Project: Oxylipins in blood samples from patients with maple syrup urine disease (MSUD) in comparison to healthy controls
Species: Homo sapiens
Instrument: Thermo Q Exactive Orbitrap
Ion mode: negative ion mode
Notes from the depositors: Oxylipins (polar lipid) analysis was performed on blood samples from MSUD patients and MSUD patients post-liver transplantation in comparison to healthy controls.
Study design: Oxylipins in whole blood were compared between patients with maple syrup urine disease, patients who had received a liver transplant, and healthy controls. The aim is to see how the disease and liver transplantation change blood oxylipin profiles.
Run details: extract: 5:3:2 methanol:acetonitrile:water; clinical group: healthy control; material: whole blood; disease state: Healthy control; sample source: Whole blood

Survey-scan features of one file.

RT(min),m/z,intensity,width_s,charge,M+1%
2.10,344.017,8.9e4,57,-,-
2.10,317.115,4.7e5,3,1,15
2.10,225.069,3.6e5,4,-,-
2.10,441.214,1.7e5,24,-,-
2.10,484.153,1.3e5,4,-,-
2.10,602.239,1.3e5,20,-,-
2.10,145.050,1.3e5,111,-,-
2.10,706.323,1.1e5,14,-,-
2.10,769.251,9.4e4,2,-,-
2.11,716.319,3.6e5,2,2,64
2.11,598.266,1.4e5,15,-,-
2.11,473.208,1.1e5,1,-,-
2.11,428.237,1.0e5,25,-,-
2.11,558.213,9.5e4,9,-,-
2.11,245.139,7.4e5,4,1,14
2.11,194.045,5.7e5,6,-,-
2.11,217.108,5.2e5,7,-,-
2.11,329.115,2.4e5,3,-,-
2.11,650.259,2.1e5,27,-,-
2.11,510.189,2.0e5,5,1,43
2.11,174.055,1.9e5,3,-,-
2.11,130.065,1.3e5,2,-,-
2.11,582.758,1.1e5,1,-,-
2.11,197.081,1.0e5,11,-,-
2.12,297.135,6.1e5,3,1,20
2.12,425.219,5.5e5,25,-,-
2.12,691.296,2.0e5,23,-,-
2.12,570.213,1.8e5,6,-,-
2.12,626.295,1.1e5,15,-,-
2.12,600.285,1.1e5,1,-,-
2.12,494.186,1.1e5,1,-,-
2.12,375.120,1.0e5,2,-,-
2.12,305.107,9.6e4,8,-,-
2.12,634.264,2.8e5,17,-,-
2.12,606.269,2.8e5,32,-,-
2.12,562.209,2.7e5,4,-,-
2.12,496.173,2.5e5,10,1,31
2.12,698.298,2.3e5,16,1,36
2.12,359.990,1.5e5,109,-,-
2.12,502.224,1.2e5,8,-,-
2.12,481.182,1.2e5,5,-,-
2.12,363.121,1.1e5,40,-,-
2.12,265.108,1.1e5,4,-,-
2.12,424.206,1.1e5,15,-,-
2.12,240.088,1.0e5,3,-,-
2.13,211.097,2.7e5,3,-,-
2.13,584.228,1.1e5,8,-,-
2.13,267.172,1.1e5,1,-,-
2.13,360.239,9.6e4,2,-,-
2.13,287.096,9.1e4,3,-,-
2.13,181.086,3.9e5,3,-,-
2.13,201.022,3.7e5,3,-,-
2.13,137.096,1.3e5,2,-,-
2.13,418.164,1.2e5,2,-,-
2.14,326.138,6.6e5,2,-,-
2.14,253.018,1.2e5,2,-,-
2.15,215.129,3.2e5,3,-,-
2.15,474.157,2.1e5,2,-,-
2.15,165.040,2.0e5,4,-,-
2.15,414.190,1.9e5,2,-,-
2.15,257.101,1.7e5,3,-,-
2.15,233.085,1.5e5,2,-,-
2.15,608.310,1.3e5,2,-,-
2.15,227.092,9.7e4,14,-,-
2.15,211.046,3.0e5,2,-,-
2.15,538.185,2.0e5,6,-,-
2.15,150.055,1.8e5,8,-,-
2.15,549.170,1.2e5,3,-,-
2.15,199.025,1.1e5,4,-,-
2.15,518.200,1.1e5,1,-,-
2.16,225.060,1.1e5,8,-,-
2.16,269.151,9.3e4,2,-,-
2.16,693.869,7.9e5,2,2,82
2.16,224.563,2.7e5,5,-,-
2.16,223.007,2.4e5,3,-,-
2.16,165.091,2.4e5,2,-,-
2.16,222.077,2.1e5,2,-,-
2.16,670.322,2.0e5,16,1,44
2.16,596.249,1.6e5,27,-,-
2.16,251.090,1.3e5,2,-,-
2.16,241.145,1.2e5,3,-,-
2.16,129.091,1.2e5,7,-,-
2.16,683.270,1.1e5,9,-,-
2.16,181.053,1.0e5,2,-,-
2.17,546.213,5.6e5,5,1,29
2.17,626.259,5.2e5,15,1,28
2.17,423.203,4.1e5,22,-,-
2.17,720.303,3.8e5,8,1,38
2.17,624.243,3.5e5,14,-,-
2.17,453.213,3.3e5,31,1,28
2.17,583.273,3.2e5,16,-,-
2.17,632.248,2.9e5,19,1,36
2.17,581.257,2.6e5,16,-,-
2.17,446.197,2.3e5,3,-,-
2.17,451.198,2.1e5,19,-,-
2.17,375.167,2.1e5,2,-,-
2.17,606.234,1.9e5,19,-,-
2.17,576.223,1.6e5,11,-,-
2.17,586.244,1.5e5,27,-,-
2.17,534.249,1.5e5,8,-,-
2.17,630.232,1.1e5,30,-,-
2.17,624.280,1.1e5,21,-,-
2.17,793.772,1.1e5,2,-,-
2.17,539.250,9.7e4,1,-,-
2.17,167.107,9.6e4,5,-,-
2.17,319.169,9.3e4,1,-,-
2.17,635.267,8.9e4,12,-,-
2.18,173.117,4.5e5,2,-,-
2.18,229.108,2.8e5,9,-,-
2.18,417.131,2.8e5,5,-,-
2.18,285.135,1.4e5,29,-,-
2.18,443.184,9.9e4,15,-,-
2.18,381.107,3.7e5,2,-,-
2.18,267.124,1.3e5,28,-,-
2.19,238.077,6.3e5,5,-,-
2.19,288.128,3.0e5,2,-,-
2.19,426.163,2.5e5,3,2,40
2.19,375.120,1.6e5,2,-,-
2.19,399.118,1.3e5,3,-,-
2.19,157.086,8.0e5,3,1,10
2.19,560.228,3.7e5,7,1,31
2.19,472.176,2.3e5,5,-,-
2.19,289.130,1.0e5,7,-,-
2.19,379.177,9.2e4,21,-,-
2.20,377.136,3.3e5,2,-,-
2.20,427.171,1.7e5,5,-,-
2.20,500.208,5.1e5,5,1,27
2.20,155.070,1.9e5,6,-,-
2.20,448.659,1.9e5,4,-,-
2.20,238.579,1.5e5,5,-,-
2.20,512.169,1.1e5,2,-,-
2.20,333.111,9.5e4,3,-,-
2.21,343.140,2.8e5,3,-,-
2.21,138.019,2.4e5,3,-,-
2.21,275.150,2.3e5,15,-,-
2.22,630.271,3.3e5,3,1,33
2.22,387.185,2.2e5,2,-,-
2.22,536.211,1.7e5,2,-,-
2.22,411.118,1.3e5,1,-,-
2.22,396.180,9.5e4,2,-,-
2.22,149.060,2.3e5,2,-,-
2.22,558.213,1.5e5,4,-,-
2.22,397.187,1.3e5,39,-,-
2.23,502.187,8.4e5,4,1,25
2.23,214.145,4.9e5,2,-,-
2.23,490.224,4.8e5,6,1,25
2.23,704.308,4.5e5,15,1,36
2.23,448.157,4.0e5,4,1,45
2.23,572.229,3.1e5,10,-,-
2.23,299.104,2.5e5,2,-,-
2.23,550.245,2.4e5,3,1,29
2.23,434.197,2.2e5,2,-,-
2.23,390.171,1.5e5,1,-,-
2.23,460.213,1.3e5,3,-,-
2.23,650.296,1.2e5,23,-,-
2.23,625.247,1.1e5,10,-,-
2.23,610.190,1.1e5,13,-,-
2.23,351.182,9.7e4,13,-,-
2.23,221.085,6.0e5,3,-,-
2.23,444.181,4.3e5,2,1,27
2.23,574.243,2.9e5,9,1,38
2.23,301.166,2.0e5,19,-,-
2.23,415.235,1.0e5,3,-,-
2.23,309.135,1.0e5,4,-,-
2.23,615.246,1.0e5,2,-,-
2.23,308.009,9.3e4,2,-,-
2.24,157.122,1.7e5,5,-,-
2.24,385.170,1.5e5,2,-,-
2.24,179.071,1.2e5,3,-,-
2.24,436.174,1.1e5,2,-,-
2.24,539.250,7.3e5,2,1,31
2.24,223.028,2.1e5,2,-,-
2.24,229.144,2.0e5,4,-,-
2.25,201.113,5.9e5,7,-,-
2.25,401.219,3.9e5,23,-,-
2.25,588.259,3.6e5,25,-,-
2.25,403.234,1.8e5,30,-,-
2.25,260.096,1.6e5,2,-,-
2.25,246.038,1.6e5,3,-,-
2.25,153.091,1.6e5,6,-,-
2.25,544.198,1.4e5,10,-,-
2.25,272.097,1.4e5,2,-,-
2.25,168.988,9.2e4,22,-,-
2.25,193.050,9.2e4,2,-,-
2.26,241.108,3.8e5,4,-,-
2.26,262.621,2.5e5,2,-,-
2.26,268.083,2.1e5,2,-,-
2.26,668.307,1.8e5,12,1,42
2.26,526.248,1.3e5,2,-,-
2.26,301.120,1.3e5,11,-,-
2.26,295.119,1.2e5,8,-,-
2.26,349.133,9.3e4,5,-,-
2.26,435.201,6.0e5,3,2,38
2.26,253.108,1.2e5,14,-,-
2.26,353.197,1.2e5,8,-,-
2.26,483.224,1.1e5,17,-,-
2.27,155.107,6.6e5,3,-,-
2.27,381.107,3.2e5,2,-,-
2.27,578.238,2.9e5,20,-,-
2.27,431.229,2.5e5,23,-,-
2.27,654.327,1.7e5,20,-,-
2.27,589.263,1.3e5,16,-,-
2.27,402.222,1.1e5,19,-,-
2.27,674.298,6.2e5,12,-,-
2.27,458.197,5.4e5,3,1,25
2.27,554.217,3.9e5,3,1,34
2.27,610.264,3.5e5,16,1,31
2.27,528.203,3.5e5,4,1,21
2.27,494.194,2.3e5,2,-,-
2.27,217.108,2.1e5,5,-,-
2.27,722.319,2.0e5,8,-,-
2.27,315.145,9.6e4,30,-,-
2.27,395.244,8.9e4,2,-,-
2.28,331.177,1.4e5,22,-,-
2.28,199.133,3.2e5,3,-,-
2.28,403.161,1.3e5,3,-,-
2.28,281.187,1.2e5,1,-,-
2.28,579.242,1.0e5,20,-,-
2.29,243.124,7.7e5,5,1,16
2.29,213.022,6.0e5,2,-,-
2.29,213.015,2.6e5,3,-,-
2.29,552.201,2.1e5,5,-,-
2.29,512.207,1.1e5,17,-,-
2.29,181.123,1.0e5,9,-,-
2.30,672.282,7.3e5,17,1,38
2.30,275.045,4.1e5,3,-,-
2.30,525.270,3.9e5,2,-,-
2.30,203.045,2.4e5,3,-,-
2.30,675.301,2.3e5,12,-,-
2.30,598.245,2.2e5,5,-,-
2.30,307.123,1.9e5,8,-,-
2.30,718.323,1.7e5,18,-,-
2.30,542.217,1.6e5,10,-,-
2.30,479.250,1.6e5,15,-,-
2.30,716.308,1.6e5,17,-,-
2.30,656.342,1.0e5,6,-,-
2.30,169.122,9.7e4,4,-,-
2.30,343.033,9.4e4,1,-,-
2.30,610.300,6.0e5,15,1,38
2.30,602.194,1.5e5,6,-,-
2.30,259.067,1.4e5,2,-,-
2.30,618.188,1.3e5,2,-,-
2.30,228.124,1.3e5,11,-,-
2.30,248.010,1.0e5,3,-,-
2.30,622.265,1.0e5,32,-,-
2.31,343.213,2.9e5,40,-,-
2.31,406.165,1.5e5,5,-,-
2.31,514.223,1.4e5,6,-,-
2.31,689.280,1.1e5,23,-,-
2.31,255.135,9.5e4,3,-,-
2.31,590.274,5.9e5,19,1,34
2.31,352.086,2.3e5,2,-,-
2.31,193.086,1.8e5,2,-,-
2.31,558.249,1.6e5,6,-,-
2.31,345.146,1.6e5,3,-,-
2.31,255.085,1.1e5,2,-,-
2.31,596.286,1.1e5,7,-,-
2.32,239.092,3.6e5,2,-,-
2.32,289.112,3.4e5,8,-,-
2.32,470.195,3.2e5,4,-,-
2.32,251.096,2.7e5,8,-,-
2.32,339.229,2.1e5,2,-,-
2.32,311.151,1.3e5,16,-,-
2.32,405.192,5.3e5,4,1,26
2.32,636.280,1.9e5,16,-,-
2.32,268.083,1.6e5,2,-,-
2.32,246.038,1.4e5,3,-,-
2.32,541.266,1.1e5,2,-,-
2.32,456.182,1.1e5,2,-,-
2.32,389.182,1.0e5,1,-,-
2.32,464.208,9.7e4,3,-,-
2.32,477.235,9.6e4,13,-,-
2.33,654.269,3.0e5,10,1,31
2.33,347.171,9.1e4,29,-,-
2.34,299.150,2.2e5,26,-,-
2.34,480.178,1.9e5,3,-,-
2.34,369.175,1.8e5,2,-,-
2.34,586.199,1.2e5,1,-,-
2.34,215.129,4.0e5,3,-,-
2.34,188.071,1.3e5,2,-,-
2.35,446.197,6.6e5,5,1,24
2.35,185.081,3.9e5,5,-,-
2.35,130.065,3.8e5,3,-,-
2.35,329.115,3.3e5,9,-,-
2.35,141.091,2.8e5,4,-,-
2.35,447.261,2.7e5,6,-,-
2.35,203.128,2.3e5,3,-,-
2.35,612.316,4.3e5,10,-,-
2.35,464.259,2.6e5,8,-,-
2.35,702.292,1.9e5,14,-,-
2.35,508.232,1.8e5,6,-,-
2.35,453.227,1.2e5,10,-,-
2.35,580.288,1.1e5,2,-,-
2.35,604.305,1.0e5,2,-,-
2.35,573.268,9.5e4,25,-,-
2.35,218.085,9.0e4,1,-,-
2.35,534.249,9.0e4,4,-,-
2.36,460.213,3.6e5,2,-,-
2.36,305.107,3.6e5,5,-,-
2.36,633.290,2.9e5,10,-,-
2.36,490.223,2.8e5,2,-,-
2.36,167.107,1.7e5,13,-,-
2.36,570.270,1.6e5,5,-,-
2.36,163.112,1.4e5,3,-,-
2.36,333.146,1.2e5,1,-,-
2.36,568.234,1.1e5,20,-,-
2.36,197.081,1.1e5,5,-,-
2.36,522.189,1.1e5,2,-,-
2.36,540.200,9.9e4,1,-,-
2.36,568.291,9.0e4,8,-,-
2.37,375.156,1.1e5,2,-,-
2.37,686.297,3.8e5,6,1,33
2.37,558.213,2.5e5,4,-,-
2.37,594.270,2.3e5,10,-,-
2.37,377.921,1.8e5,96,-,-
2.37,391.152,1.5e5,2,-,-
2.37,444.181,1.2e5,2,-,-
2.37,593.258,1.1e5,8,-,-
2.37,345.110,1.0e5,24,-,-
2.38,608.285,4.5e5,26,1,32
2.38,544.234,4.3e5,3,1,26
2.38,590.239,3.9e5,7,1,30
2.38,524.264,2.4e5,11,-,-
2.38,139.112,2.3e5,3,-,-
2.38,340.154,2.2e5,2,-,-
2.38,700.313,1.9e5,25,-,-
2.38,207.102,1.8e5,10,-,-
2.38,613.320,1.6e5,7,-,-
2.38,387.184,1.5e5,3,-,-
2.38,538.243,1.4e5,3,-,-
2.38,520.174,1.3e5,4,-,-
2.38,440.178,1.1e5,2,-,-
2.38,571.253,9.8e4,19,-,-
2.38,327.145,9.2e4,14,-,-
2.38,481.245,2.2e5,3,-,-
2.38,223.096,1.8e5,3,-,-
2.38,486.192,1.3e5,5,-,-
2.38,279.124,1.2e5,22,-,-
2.38,335.127,1.0e5,2,-,-
2.39,211.134,2.6e5,3,-,-
2.39,127.075,2.4e5,3,-,-
2.39,160.935,1.6e5,47,-,-
2.39,246.143,9.8e4,10,-,-
2.39,255.124,4.0e5,5,-,-
2.39,676.313,3.5e5,4,1,30
2.39,231.124,3.0e5,7,-,-
2.39,570.249,2.9e5,15,-,-
2.39,631.242,2.6e5,2,-,-
2.39,541.266,1.8e5,2,-,-
2.39,216.106,1.3e5,2,-,-
2.39,407.173,1.1e5,6,-,-
2.39,177.040,1.1e5,96,-,-
2.40,484.734,6.0e5,2,2,62
2.40,341.197,2.0e5,14,-,-
2.40,539.250,1.8e5,2,-,-
2.40,293.187,1.0e5,2,-,-
2.41,472.213,7.3e5,3,1,23
2.41,223.028,3.2e5,2,-,-
2.41,287.107,1.7e5,2,-,-
2.41,494.195,9.8e4,3,-,-
2.41,461.217,9.4e4,2,-,-
2.41,369.175,7.1e5,3,1,21
2.41,135.049,2.2e5,93,-,-
2.41,345.146,8.9e4,2,-,-
2.42,335.102,6.2e5,2,1,19
2.42,269.130,5.2e5,3,1,24
2.42,357.110,2.9e5,3,-,-
2.42,221.154,2.8e5,3,-,-
2.42,385.170,2.2e5,2,-,-
2.42,373.105,1.4e5,5,-,-
2.42,129.018,1.0e5,107,-,-
2.42,397.072,8.9e4,1,-,-
2.43,257.140,7.0e5,9,1,14
2.43,263.628,5.9e5,2,2,31
2.43,652.311,4.9e5,10,1,38
2.43,399.203,3.9e5,25,-,-
2.43,594.306,3.5e5,17,-,-
2.43,470.197,2.8e5,2,-,-
2.43,389.197,2.7e5,20,-,-
2.43,241.144,2.7e5,3,-,-
2.43,429.214,2.6e5,21,-,-
2.43,421.187,2.1e5,14,-,-
2.43,237.113,2.1e5,11,-,-
2.43,384.143,1.9e5,2,-,-
2.43,160.975,1.5e5,19,-,-
2.43,550.247,1.1e5,2,-,-
2.43,182.988,1.1e5,25,-,-
2.43,526.186,1.1e5,5,-,-
2.43,527.213,3.0e5,2,-,-
2.43,488.193,2.7e5,2,-,-
2.43,291.145,1.2e5,17,-,-
2.43,198.040,9.7e4,39,-,-
2.44,464.302,8.0e5,2,1,39
2.44,228.103,9.4e4,1,-,-
2.45,253.098,5.5e5,2,1,15
2.45,518.218,5.4e5,3,1,27
2.45,343.130,1.6e5,3,-,-
2.45,271.119,2.4e5,3,-,-
2.45,277.112,1.7e5,3,-,-
2.45,504.239,9.2e4,2,-,-
